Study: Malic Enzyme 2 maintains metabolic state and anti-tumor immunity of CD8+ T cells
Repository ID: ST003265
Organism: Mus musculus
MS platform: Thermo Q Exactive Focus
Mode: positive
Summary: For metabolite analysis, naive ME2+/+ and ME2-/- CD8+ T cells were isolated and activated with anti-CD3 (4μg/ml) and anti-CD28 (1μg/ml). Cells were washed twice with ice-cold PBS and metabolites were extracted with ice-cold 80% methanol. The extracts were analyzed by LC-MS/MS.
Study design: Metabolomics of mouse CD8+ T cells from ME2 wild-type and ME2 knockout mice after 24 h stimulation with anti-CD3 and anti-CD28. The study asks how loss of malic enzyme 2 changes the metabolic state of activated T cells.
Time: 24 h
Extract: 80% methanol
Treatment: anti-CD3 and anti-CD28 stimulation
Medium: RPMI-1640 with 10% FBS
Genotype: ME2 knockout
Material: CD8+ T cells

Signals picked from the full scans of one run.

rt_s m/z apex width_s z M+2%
794 130.050 2.1e6 10 - -
794 162.113 1.5e6 18 - -
794 214.006 8.2e5 20 - -
794 247.982 1.5e5 20 - -
794 254.975 1.4e5 24 - -
794 399.006 1.3e5 13 - -
795 76.076 5.5e5 12 - -
795 203.139 3.4e5 8 - -
795 375.322 2.2e5 61 - -
795 405.023 2.0e5 12 - -
795 249.016 1.7e5 23 - -
797 192.024 1.6e6 18 1 -
797 231.098 3.9e5 8 - -
797 263.038 1.6e5 18 - -
797 207.998 1.3e5 18 - -
797 386.124 1.3e5 17 - -
798 122.081 1.4e6 44 - -
798 141.114 1.2e6 40 - -
798 383.041 4.0e5 14 - -
798 361.059 3.6e5 15 1 -
798 97.076 2.4e5 152 - -
798 345.008 1.5e5 8 - -
799 110.027 2.2e6 8 - -
799 323.026 1.9e5 8 - -
799 377.024 1.8e5 18 - -
799 317.009 1.3e5 5 - -
799 189.000 1.2e5 6 - -
800 84.044 1.8e6 12 - -
800 543.072 3.6e5 16 - -
800 92.016 2.5e5 8 - -
800 297.022 2.5e5 15 - -
800 355.042 2.1e5 14 - -
800 333.060 1.6e5 14 - -
800 505.039 1.2e5 6 - -
802 227.034 5.0e5 26 - -
802 565.054 3.8e5 18 - -
802 431.384 3.2e5 61 - -
802 515.073 2.9e5 14 - -
802 375.098 2.3e5 32 - -
802 245.150 1.9e5 10 - -
